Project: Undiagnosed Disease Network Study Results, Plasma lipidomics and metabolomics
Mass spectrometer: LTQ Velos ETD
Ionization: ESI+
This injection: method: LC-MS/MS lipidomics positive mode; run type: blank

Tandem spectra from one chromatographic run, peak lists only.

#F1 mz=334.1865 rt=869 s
+++ (> 30 %): 316.1912 / 317.1014. ++ (5–30 %): 97.1174 / 99.0331 / 101.1038 / 109.1198 / 113.0332 / 115.1276 / 123.1385 / 149.0269 / 157.0517 / 171.1193 / 274.1672 / 299.1775.

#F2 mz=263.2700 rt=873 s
+++ (> 30 %): 132.1153. ++ (5–30 %): 245.1522. + (≤ 5 %): 146.1446 / 189.1946 / 203.1192 / 205.1328 / 217.1960 / 221.0692 / 227.1072 / 235.1388 / 246.2296.

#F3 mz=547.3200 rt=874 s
+++ (> 30 %): 417.2435 / 487.2208 / 528.9253 / 529.6493 / 530.3771. ++ (5–30 %): 357.2428 / 459.3121 / 473.3810 / 485.4066 / 489.1580 / 501.3141 / 511.6062 / 512.5700 / 538.6125.

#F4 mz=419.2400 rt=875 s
+++ (> 30 %): 360.8395. ++ (5–30 %): 149.0235. + (≤ 5 %): 123.0810 / 139.0541 / 177.8359 / 243.2436 / 312.2553 / 313.7407 / 313.9570 / 335.8329 / 401.3021.

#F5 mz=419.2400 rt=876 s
+++ (> 30 %): 127.0909 / 275.0142 / 293.1523 / 401.2083 / 402.2508. ++ (5–30 %): 148.9836 / 261.1290 / 345.1755 / 359.1212 / 361.1148 / 363.1205 / 373.2807 / 383.1422 / 384.2074.

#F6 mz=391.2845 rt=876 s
+++ (> 30 %): 113.1398 / 148.9991 / 149.9779 / 279.1656 / 280.1789 / 374.2956 / 375.2233. ++ (5–30 %): 97.1259 / 99.0998 / 114.1445 / 157.1646 / 167.0890 / 262.1753 / 357.2045.

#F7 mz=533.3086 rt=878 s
+++ (> 30 %): 473.2561 / 515.3661 / 516.3411 / 524.7830. ++ (5–30 %): 343.2237 / 403.1170 / 433.4257 / 445.3107 / 459.4175 / 471.4134 / 475.1682 / 497.3114 / 498.3503 / 525.4364.

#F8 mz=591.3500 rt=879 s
+++ (> 30 %): 461.1982 / 531.2640 / 573.3580 / 574.3643. ++ (5–30 %): 309.2661 / 403.2592 / 405.1628 / 477.2186 / 491.3314 / 503.4449 / 533.2205 / 555.3289 / 556.3292 / 559.4987.

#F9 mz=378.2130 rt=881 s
+++ (> 30 %): 99.0567 / 113.1047 / 115.0952 / 141.1612 / 157.0804 / 248.1514 / 318.1869 / 360.3011 / 361.1964. ++ (5–30 %): 123.1176 / 159.1414 / 320.2828 / 343.2122 / 359.2621.

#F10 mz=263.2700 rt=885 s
+++ (> 30 %): 132.0754. ++ (5–30 %): 245.1050. + (≤ 5 %): 146.0845 / 151.1661 / 167.2126 / 189.1990 / 203.1362 / 205.0555 / 217.1918 / 221.1082 / 227.1117 / 235.1803 / 246.0511.

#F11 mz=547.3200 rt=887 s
+++ (> 30 %): 529.4374 / 530.3916. ++ (5–30 %): 295.2823 / 309.2677 / 417.2929 / 453.2000 / 459.4017 / 473.4132 / 487.1378 / 489.2581 / 511.4680 / 512.3118 / 528.5292 / 538.6826.

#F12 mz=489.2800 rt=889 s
+++ (> 30 %): 471.3332 / 472.1848 / 480.7375. ++ (5–30 %): 317.0387 / 327.2810 / 328.2858 / 357.2040 / 359.2395 / 377.1260 / 401.2447 / 429.1193 / 431.2396 / 454.3310 / 470.7141.

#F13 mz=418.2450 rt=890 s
+++ (> 30 %): 127.0861 / 275.1424 / 293.1884 / 363.3452 / 401.3332 / 402.3389. ++ (5–30 %): 85.1071 / 149.1011 / 261.1549 / 289.2043 / 331.3011 / 345.2595 / 359.1745 / 383.3900.

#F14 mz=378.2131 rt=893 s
+++ (> 30 %): 97.0590 / 99.0972 / 115.1457 / 157.1012 / 360.2926 / 361.3067. ++ (5–30 %): 123.1605 / 141.1553 / 142.1662 / 155.1512 / 231.1686 / 248.1462 / 318.2289 / 343.2246.

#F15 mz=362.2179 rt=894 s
+++ (> 30 %): 345.1389. ++ (5–30 %): 97.0578 / 99.1191 / 113.0526 / 115.1177 / 123.1264 / 139.0895 / 157.1444 / 302.0668 / 327.2322 / 344.2140. + (≤ 5 %): 177.1388 / 232.1415 / 295.1646.

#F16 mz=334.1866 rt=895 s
+++ (> 30 %): 316.2296 / 317.1853. ++ (5–30 %): 97.0772 / 99.1283 / 101.0511 / 109.1004 / 113.1434 / 115.0484 / 149.0965 / 157.1288 / 167.1277 / 171.1784 / 298.2430 / 299.2000.

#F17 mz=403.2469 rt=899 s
+++ (> 30 %): 283.2636 / 284.2675. ++ (5–30 %): 129.0180 / 185.0813 / 255.1221. + (≤ 5 %): 123.0420 / 123.0797 / 123.1171 / 137.0563 / 166.9039 / 205.7550 / 345.1662 / 347.1409 / 373.2155.

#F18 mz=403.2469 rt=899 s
+++ (> 30 %): 283.2299 / 284.2997 / 329.1404 / 385.2440 / 386.1949. ++ (5–30 %): 255.1101 / 270.9256 / 273.1517 / 343.1399 / 345.1721 / 359.2776 / 361.2562 / 368.1116 / 384.3270.

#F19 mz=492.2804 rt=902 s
+++ (> 30 %): 362.3118 / 432.3369 / 447.3929 / 474.4611 / 475.2965. ++ (5–30 %): 111.1006 / 113.0682 / 270.2380 / 431.3335 / 434.3383 / 446.3579 / 457.1986 / 473.5170 / 483.7732.

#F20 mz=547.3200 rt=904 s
+++ (> 30 %): 417.2409 / 529.5285 / 530.3883. ++ (5–30 %): 403.2784 / 459.3400 / 473.3206 / 485.4108 / 487.3286 / 489.3599 / 501.4052 / 503.3784 / 512.3406 / 528.6533 / 538.5956.

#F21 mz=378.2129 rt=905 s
+++ (> 30 %): 111.0879 / 113.0874 / 115.1366 / 123.1151 / 157.1245 / 248.2205 / 343.2238 / 360.3190 / 361.2357. ++ (5–30 %): 95.1305 / 97.0913 / 101.1005 / 171.2086 / 191.1777.

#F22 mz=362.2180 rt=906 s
+++ (> 30 %): 345.1815. ++ (5–30 %): 97.0836 / 99.0523 / 101.0721 / 111.1259 / 113.1189 / 115.0244 / 123.1393 / 157.0806 / 215.1308 / 232.0446 / 302.2112 / 327.2638 / 343.7635.

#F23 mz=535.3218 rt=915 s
+++ (> 30 %): 417.8577 / 476.8706. ++ (5–30 %): 261.9064 / 302.9091 / 304.9044 / 320.9199 / 322.9153 / 358.8442 / 433.8522 / 434.8606 / 451.8625 / 475.8752. + (≤ 5 %): 374.8401 / 392.8506.

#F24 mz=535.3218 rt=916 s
+++ (> 30 %): 417.7699 / 475.8872 / 476.8835 / 517.3721. ++ (5–30 %): 405.2125 / 421.2130 / 435.2135 / 475.1769 / 494.8661 / 495.9205 / 500.2515 / 516.7376 / 518.3336 / 526.6419.

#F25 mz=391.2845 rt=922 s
+++ (> 30 %): 113.0911 / 148.9945 / 149.9725 / 279.1407 / 280.2174 / 374.2634 / 375.1590. ++ (5–30 %): 99.0664 / 114.0925 / 157.0420 / 167.0253 / 262.1894 / 333.0358 / 357.2198.

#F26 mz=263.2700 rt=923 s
+++ (> 30 %): 132.1118. ++ (5–30 %): 245.1408. + (≤ 5 %): 123.1443 / 146.1798 / 151.1538 / 167.1706 / 203.0742 / 205.2286 / 217.2384 / 221.2073 / 227.1957 / 235.2444 / 246.1854.

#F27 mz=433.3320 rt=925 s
+++ (> 30 %): 149.0236. ++ (5–30 %): 98.9842 / 99.0440. + (≤ 5 %): 97.0648 / 105.0268 / 113.0593 / 123.0814 / 127.8695 / 133.0868 / 193.1199 / 320.3780 / 345.9363 / 373.0259 / 415.2710.

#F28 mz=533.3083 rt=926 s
+++ (> 30 %): 473.3260 / 515.4167 / 516.2737 / 524.8323. ++ (5–30 %): 255.1254 / 403.2003 / 445.2482 / 459.1364 / 475.3311 / 489.0712 / 497.3791 / 498.3069 / 514.7103 / 521.8205.

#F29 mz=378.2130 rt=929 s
+++ (> 30 %): 360.2298 / 361.0990 / 378.2182. ++ (5–30 %): 97.0886 / 99.1095 / 101.0364 / 111.1195 / 113.0972 / 115.1068 / 123.0659 / 141.1584 / 157.1371 / 248.1069 / 318.1564.

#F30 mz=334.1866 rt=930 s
+++ (> 30 %): 316.1680 / 317.2446. ++ (5–30 %): 97.0785 / 101.1033 / 111.1134 / 113.1210 / 115.1458 / 123.1189 / 125.1429 / 157.0705 / 167.0030 / 169.1244 / 171.1722 / 299.2523.

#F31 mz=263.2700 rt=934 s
+++ (> 30 %): 132.1157. ++ (5–30 %): 245.1251. + (≤ 5 %): 123.0920 / 146.1474 / 167.0975 / 203.1548 / 205.2184 / 217.1655 / 221.1512 / 227.1562 / 235.1670 / 246.0346.

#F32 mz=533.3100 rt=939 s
+++ (> 30 %): 473.2138 / 515.4047 / 524.7834. ++ (5–30 %): 403.3193 / 445.4101 / 459.3699 / 471.3198 / 475.1854 / 489.3251 / 497.3116 / 498.2888 / 514.5932 / 516.3627 / 525.4603.

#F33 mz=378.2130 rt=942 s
+++ (> 30 %): 99.0361 / 113.1207 / 115.1102 / 157.1318 / 360.1608 / 361.2025. ++ (5–30 %): 101.0830 / 111.1521 / 123.0783 / 141.0962 / 142.0639 / 231.0985 / 320.1656 / 343.2955.

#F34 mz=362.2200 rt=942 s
+++ (> 30 %): 345.1541. ++ (5–30 %): 97.1247 / 99.0895 / 101.0023 / 113.0715 / 115.1461 / 123.1252 / 157.0932 / 181.1780 / 302.1721 / 327.2295 / 344.2429. + (≤ 5 %): 232.0169 / 303.2031.

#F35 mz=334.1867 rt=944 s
+++ (> 30 %): 101.0790 / 113.0547 / 316.1733 / 317.2237. ++ (5–30 %): 97.1349 / 111.0996 / 125.1427 / 148.9929 / 157.1270 / 167.1440 / 169.1266 / 171.2027 / 274.2358 / 299.1958.

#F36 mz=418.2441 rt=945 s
+++ (> 30 %): 149.0237 / 360.8393. ++ (5–30 %): 98.0635 / 123.0804 / 125.1647 / 136.9020 / 136.9220 / 357.3086 / 401.3091.

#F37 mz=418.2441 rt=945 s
+++ (> 30 %): 127.0746 / 275.1085 / 401.2227. ++ (5–30 %): 149.0355 / 293.2011 / 331.0957 / 359.1420 / 361.2776 / 363.2418 / 373.2620 / 377.2127 / 383.2892 / 384.1843 / 402.2596.

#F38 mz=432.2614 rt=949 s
+++ (> 30 %): 85.1053 / 127.1026 / 275.0836 / 289.1623 / 415.2939 / 416.2151. ++ (5–30 %): 99.0298 / 149.0992 / 293.0683 / 307.2666 / 320.9987 / 345.1789 / 373.1733 / 387.3435.

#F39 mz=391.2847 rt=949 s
+++ (> 30 %): 113.0556 / 148.9985 / 149.9908 / 279.1199 / 280.1881 / 374.3046 / 375.1586 / 391.2796. ++ (5–30 %): 99.0385 / 114.0894 / 167.0989 / 261.0210 / 262.1747 / 357.2363.

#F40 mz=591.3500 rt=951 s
+++ (> 30 %): 531.2326 / 573.4435 / 574.3915. ++ (5–30 %): 403.3007 / 461.2351 / 477.2925 / 491.3217 / 503.2546 / 515.4758 / 533.3950 / 547.2445 / 556.2941 / 572.5132 / 582.8661.

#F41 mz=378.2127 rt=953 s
+++ (> 30 %): 99.0576 / 100.9695 / 113.0633 / 115.1409 / 157.0868 / 248.1580 / 360.2943 / 361.2085. ++ (5–30 %): 123.1516 / 137.1204 / 141.1757 / 141.9897 / 265.2973 / 343.1876.

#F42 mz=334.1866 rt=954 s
+++ (> 30 %): 97.1221 / 99.0675 / 171.2017 / 316.2200 / 317.1726. ++ (5–30 %): 113.0636 / 141.1734 / 149.1319 / 157.1830 / 169.1108 / 187.1280 / 225.1283 / 274.2661 / 299.1719.

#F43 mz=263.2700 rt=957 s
+++ (> 30 %): 132.1324. ++ (5–30 %): 245.1447. + (≤ 5 %): 123.0913 / 203.1344 / 205.1808 / 217.2127 / 221.1923 / 227.2593 / 246.0990.

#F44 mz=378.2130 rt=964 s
+++ (> 30 %): 99.1338 / 157.0701 / 360.2588 / 361.3026. ++ (5–30 %): 101.1251 / 111.1280 / 113.0486 / 115.0820 / 122.9672 / 141.1280 / 155.1603 / 248.1298 / 318.1553 / 343.2820.

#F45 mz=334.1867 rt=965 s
+++ (> 30 %): 100.9862 / 113.0615 / 171.1395 / 316.2514 / 317.1388. ++ (5–30 %): 97.0112 / 99.0180 / 115.1271 / 123.1642 / 149.1414 / 157.0911 / 167.1359 / 169.1404 / 274.2700.

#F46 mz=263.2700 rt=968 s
+++ (> 30 %): 132.0947. ++ (5–30 %): 245.1304. + (≤ 5 %): 123.1247 / 146.1456 / 167.1559 / 203.1378 / 205.1711 / 217.1852 / 221.1639 / 227.1845 / 235.1860 / 246.2482.

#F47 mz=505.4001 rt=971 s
+++ (> 30 %): 487.3033 / 488.2700. ++ (5–30 %): 373.2444 / 375.3544 / 391.2859 / 417.2722 / 429.3065 / 443.3017 / 445.4776 / 447.3631 / 469.4300 / 470.3908 / 496.6892 / 497.4786.

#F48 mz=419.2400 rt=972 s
+++ (> 30 %): 127.0884 / 275.0908 / 401.2579 / 402.1909. ++ (5–30 %): 85.0937 / 149.0598 / 289.1671 / 293.1498 / 359.2355 / 361.1957 / 363.1567 / 375.2615 / 383.2870 / 391.2073.

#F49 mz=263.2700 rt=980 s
+++ (> 30 %): 132.1355. ++ (5–30 %): 245.1832. + (≤ 5 %): 146.1478 / 167.1311 / 189.2375 / 203.0993 / 205.1917 / 217.2274 / 221.1675 / 227.1675.

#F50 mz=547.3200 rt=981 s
+++ (> 30 %): 529.3741 / 530.3479. ++ (5–30 %): 305.2193 / 357.2614 / 415.1737 / 417.2346 / 447.2322 / 459.2867 / 485.4066 / 487.2747 / 489.3477 / 503.4477 / 511.5251 / 512.3655.

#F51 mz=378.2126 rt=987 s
+++ (> 30 %): 97.0301 / 99.0689 / 113.0978 / 115.0737 / 123.1450 / 141.0524 / 157.1607 / 248.1440 / 360.2936 / 361.3081. ++ (5–30 %): 101.1196 / 171.1439 / 318.1997 / 342.4012.

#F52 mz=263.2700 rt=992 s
+++ (> 30 %): 132.1315. ++ (5–30 %): 245.1562. + (≤ 5 %): 123.0684 / 167.1811 / 203.1751 / 205.1913 / 217.1354 / 221.0632 / 227.2139 / 246.1296.

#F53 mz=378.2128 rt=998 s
+++ (> 30 %): 97.0742 / 99.0161 / 113.1180 / 115.1248 / 157.1007 / 248.1772 / 360.3049 / 361.2853. ++ (5–30 %): 95.0761 / 111.0929 / 123.0602 / 141.1602 / 171.1530 / 318.1560.

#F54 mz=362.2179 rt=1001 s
+++ (> 30 %): 344.2387 / 345.1259. ++ (5–30 %): 97.0181 / 99.0942 / 101.0459 / 111.0466 / 113.0754 / 115.0488 / 123.0977 / 156.9609 / 232.1145 / 302.0887 / 327.2672. + (≤ 5 %): 285.1839.

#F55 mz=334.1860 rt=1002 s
+++ (> 30 %): 316.2346 / 317.1622. ++ (5–30 %): 96.9828 / 113.0542 / 115.0643 / 149.1389 / 157.1097 / 167.1699 / 169.0909 / 171.1641 / 215.0777 / 257.1400 / 274.2062 / 299.1410.

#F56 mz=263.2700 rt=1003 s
+++ (> 30 %): 132.1418. ++ (5–30 %): 245.1858. + (≤ 5 %): 146.1828 / 167.1461 / 203.2342 / 205.2087 / 217.1402 / 221.1846 / 227.2162 / 246.1589.

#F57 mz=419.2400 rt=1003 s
+++ (> 30 %): 127.1595 / 275.1084 / 401.2143 / 402.2124. ++ (5–30 %): 85.1217 / 149.0055 / 293.1495 / 331.1877 / 359.1163 / 361.2103 / 363.2126 / 375.1310 / 383.2296 / 410.9457.

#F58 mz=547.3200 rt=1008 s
+++ (> 30 %): 529.4117 / 530.2974. ++ (5–30 %): 415.1335 / 417.0542 / 459.3396 / 471.3387 / 473.3810 / 487.2285 / 488.7576 / 489.3672 / 503.3320 / 511.3491 / 512.2901 / 528.5668.

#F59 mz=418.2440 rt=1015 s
+++ (> 30 %): 127.0880 / 275.0878 / 401.2388 / 402.1855. ++ (5–30 %): 71.0625 / 85.1030 / 149.0329 / 293.2091 / 359.1123 / 361.2414 / 363.2178 / 373.2751 / 383.2803 / 384.1999.

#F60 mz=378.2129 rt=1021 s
+++ (> 30 %): 97.0647 / 99.0564 / 113.0687 / 115.0113 / 157.1297 / 248.0530 / 360.1889 / 361.1622. ++ (5–30 %): 101.0887 / 111.1481 / 123.0760 / 142.1519 / 318.1691 / 343.2340.

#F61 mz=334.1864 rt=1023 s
+++ (> 30 %): 97.0215 / 101.0670 / 171.1435 / 316.1981 / 317.1232. ++ (5–30 %): 109.1468 / 113.0083 / 115.0484 / 149.1447 / 157.0893 / 167.1504 / 169.0710 / 215.0968 / 299.2151.

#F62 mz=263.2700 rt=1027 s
+++ (> 30 %): 132.0944. ++ (5–30 %): 245.1722. + (≤ 5 %): 123.0798 / 203.0847 / 205.1367 / 217.1543 / 221.1048 / 227.2585 / 246.1234.

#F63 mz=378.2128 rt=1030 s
+++ (> 30 %): 97.0774 / 99.0927 / 112.9911 / 157.0890 / 248.1000 / 318.0414 / 360.2204 / 361.1877. ++ (5–30 %): 101.1278 / 109.0753 / 111.0772 / 123.1570 / 141.0237 / 343.2448.

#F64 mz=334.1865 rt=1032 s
+++ (> 30 %): 274.2701 / 316.2628 / 317.1258. ++ (5–30 %): 97.0920 / 99.1201 / 109.1348 / 113.1226 / 115.1389 / 123.1118 / 157.1662 / 169.1451 / 171.1152 / 215.1909 / 299.2830.

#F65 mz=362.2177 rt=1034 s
+++ (> 30 %): 344.3380 / 345.1609. ++ (5–30 %): 97.1190 / 99.0334 / 101.1187 / 111.1272 / 113.0684 / 115.1105 / 123.1493 / 141.0338 / 157.0052 / 232.2239 / 302.0458 / 327.2216.

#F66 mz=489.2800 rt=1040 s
+++ (> 30 %): 377.2290 / 471.3806 / 472.2580 / 480.9503. ++ (5–30 %): 317.1709 / 328.2541 / 359.3056 / 401.1990 / 429.3036 / 431.2859 / 443.3940 / 445.3795 / 453.3168 / 470.4398.

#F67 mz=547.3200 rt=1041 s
+++ (> 30 %): 529.3262 / 530.2960. ++ (5–30 %): 289.1799 / 361.2341 / 379.2869 / 417.2593 / 451.0741 / 459.4164 / 471.3204 / 487.3933 / 489.3306 / 501.2838 / 503.3770 / 511.4086.

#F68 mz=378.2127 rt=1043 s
+++ (> 30 %): 97.1116 / 99.0831 / 113.1285 / 115.0706 / 157.1509 / 248.1729 / 360.2636 / 361.2743. ++ (5–30 %): 111.1465 / 123.0919 / 141.1378 / 318.1937 / 327.2399 / 343.2655.

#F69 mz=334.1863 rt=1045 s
+++ (> 30 %): 316.3150 / 317.1846. ++ (5–30 %): 97.0913 / 109.1503 / 113.1053 / 131.1594 / 149.1618 / 157.1712 / 167.1390 / 169.0886 / 171.1699 / 215.2209 / 274.0630 / 299.1642.

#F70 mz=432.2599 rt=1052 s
+++ (> 30 %): 127.0977 / 141.1819 / 275.1564 / 289.0735 / 415.3033 / 416.3078. ++ (5–30 %): 85.0959 / 99.1177 / 148.9322 / 293.1685 / 307.1374 / 320.9495 / 373.0290 / 397.2037.

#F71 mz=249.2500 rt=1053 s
+++ (> 30 %): 118.0941 / 132.0826 / 231.1940. ++ (5–30 %): 203.1217. + (≤ 5 %): 123.1589 / 137.1150 / 151.0736 / 175.1592 / 187.2075 / 189.1286 / 191.1352 / 193.1769 / 207.0815 / 221.1798.

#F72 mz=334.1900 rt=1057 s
+++ (> 30 %): 316.2428 / 317.1303. ++ (5–30 %): 97.1018 / 99.1312 / 101.0761 / 109.1334 / 113.0236 / 149.1512 / 157.1605 / 167.0980 / 169.1709 / 171.0638 / 288.3215 / 299.1289.

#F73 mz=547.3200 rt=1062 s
+++ (> 30 %): 529.4076 / 530.3676. ++ (5–30 %): 361.0439 / 371.3271 / 379.2434 / 417.2567 / 459.2561 / 485.4236 / 487.0842 / 489.3468 / 503.3551 / 512.3002 / 528.6579 / 538.9589.

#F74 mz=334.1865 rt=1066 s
+++ (> 30 %): 169.1454 / 316.2255 / 317.1839. ++ (5–30 %): 97.1028 / 98.9363 / 101.0988 / 109.1298 / 113.1396 / 149.1529 / 167.0693 / 171.2220 / 204.0676 / 274.2280 / 299.1546.

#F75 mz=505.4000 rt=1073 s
+++ (> 30 %): 487.4172 / 488.4001. ++ (5–30 %): 375.2133 / 403.2926 / 417.2098 / 429.3416 / 445.3296 / 447.2804 / 459.3841 / 461.3375 / 469.2744 / 470.4011 / 486.5324 / 496.7619.

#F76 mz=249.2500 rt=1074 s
+++ (> 30 %): 132.1334. ++ (5–30 %): 118.1398 / 189.1684 / 231.1638. + (≤ 5 %): 175.1661 / 185.2121 / 187.1729 / 191.1341 / 203.1863 / 205.1950 / 207.1431 / 213.2244 / 221.2151 / 232.1837.

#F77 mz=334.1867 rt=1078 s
+++ (> 30 %): 101.1110 / 171.1877 / 316.2156 / 317.1450. ++ (5–30 %): 98.9810 / 111.0908 / 113.1409 / 115.1322 / 141.0661 / 149.0394 / 167.0968 / 169.1114 / 215.1846 / 299.1854.

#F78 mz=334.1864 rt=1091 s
+++ (> 30 %): 97.1093 / 316.2658 / 317.2769. ++ (5–30 %): 99.0746 / 109.1270 / 113.1380 / 141.1260 / 157.1376 / 169.1828 / 171.1713 / 204.2077 / 215.1173 / 274.2209 / 299.1218.

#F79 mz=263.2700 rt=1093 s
+++ (> 30 %): 132.1152. ++ (5–30 %): 245.1441. + (≤ 5 %): 123.1016 / 146.1568 / 203.0434 / 205.0584 / 217.1809 / 246.0838.

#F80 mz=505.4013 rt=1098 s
+++ (> 30 %): 487.2751 / 488.2142. ++ (5–30 %): 375.0472 / 391.1694 / 417.3003 / 429.2518 / 443.2605 / 444.6859 / 445.2900 / 447.1655 / 459.2984 / 469.2382 / 470.3763 / 496.7475.

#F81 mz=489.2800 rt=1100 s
+++ (> 30 %): 377.1672 / 429.2154 / 471.4253 / 472.3700 / 480.8960. ++ (5–30 %): 283.2426 / 317.1745 / 328.4021 / 359.2195 / 401.2844 / 415.3064 / 431.3795 / 454.3667 / 470.3979.

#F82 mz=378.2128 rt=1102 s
+++ (> 30 %): 99.0923 / 111.0822 / 113.0933 / 115.0884 / 248.2153 / 360.1794 / 361.1985. ++ (5–30 %): 95.1068 / 137.1091 / 141.1144 / 157.1130 / 195.1573 / 318.2828 / 343.2231.

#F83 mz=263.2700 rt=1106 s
+++ (> 30 %): 132.1237. ++ (5–30 %): 245.1587. + (≤ 5 %): 123.1533 / 146.1312 / 167.1054 / 203.0672 / 205.1383 / 217.2696 / 221.1524 / 227.2592 / 246.1417.

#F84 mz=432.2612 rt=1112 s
+++ (> 30 %): 127.1606 / 141.1517 / 275.1844 / 289.0417 / 415.1965 / 416.2460. ++ (5–30 %): 99.1197 / 148.9330 / 293.2039 / 307.2265 / 320.9846 / 322.9857 / 373.2311 / 397.3294.

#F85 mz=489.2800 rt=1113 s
+++ (> 30 %): 377.0767 / 471.3922 / 472.2724 / 480.7711. ++ (5–30 %): 283.0986 / 307.1770 / 317.0261 / 359.1631 / 401.1970 / 429.1009 / 431.2240 / 453.3547 / 454.3140 / 470.7029.

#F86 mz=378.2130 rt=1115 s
+++ (> 30 %): 99.1298 / 115.0359 / 157.0950 / 360.2525 / 361.2038. ++ (5–30 %): 97.1320 / 111.1023 / 113.0380 / 123.1206 / 141.1723 / 171.1071 / 248.2348 / 320.1801 / 342.2126.

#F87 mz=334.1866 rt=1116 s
+++ (> 30 %): 115.0859 / 171.2090 / 316.3201 / 317.2078. ++ (5–30 %): 101.1333 / 109.1425 / 113.1015 / 127.1261 / 131.0670 / 157.1601 / 167.0652 / 169.1335 / 298.3448 / 299.2673.

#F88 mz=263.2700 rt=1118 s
+++ (> 30 %): 132.1161. ++ (5–30 %): 245.1610. + (≤ 5 %): 123.1029 / 146.1164 / 203.0759 / 205.2044 / 217.1556 / 221.2655 / 227.1770.

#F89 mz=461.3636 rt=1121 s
+++ (> 30 %): 99.0699 / 141.1510 / 289.0696 / 303.1321 / 307.2722 / 443.4315 / 444.3486. ++ (5–30 %): 149.0164 / 321.1692 / 401.2224 / 403.2815 / 405.2268 / 425.3707 / 426.2636.

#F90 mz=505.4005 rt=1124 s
+++ (> 30 %): 417.1383 / 487.3468 / 488.3239. ++ (5–30 %): 281.0376 / 282.0322 / 283.0599 / 301.1413 / 343.0696 / 375.2991 / 445.3952 / 447.3297 / 469.3109 / 470.3497 / 496.8500.

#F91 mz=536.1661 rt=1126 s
+++ (> 30 %): 149.0452 / 281.0515 / 299.0623 / 415.0374. ++ (5–30 %): 147.0659 / 167.0557 / 221.0849 / 223.0640 / 326.9665 / 341.0186 / 344.9772 / 359.0290. + (≤ 5 %): 239.0953 / 355.0708.
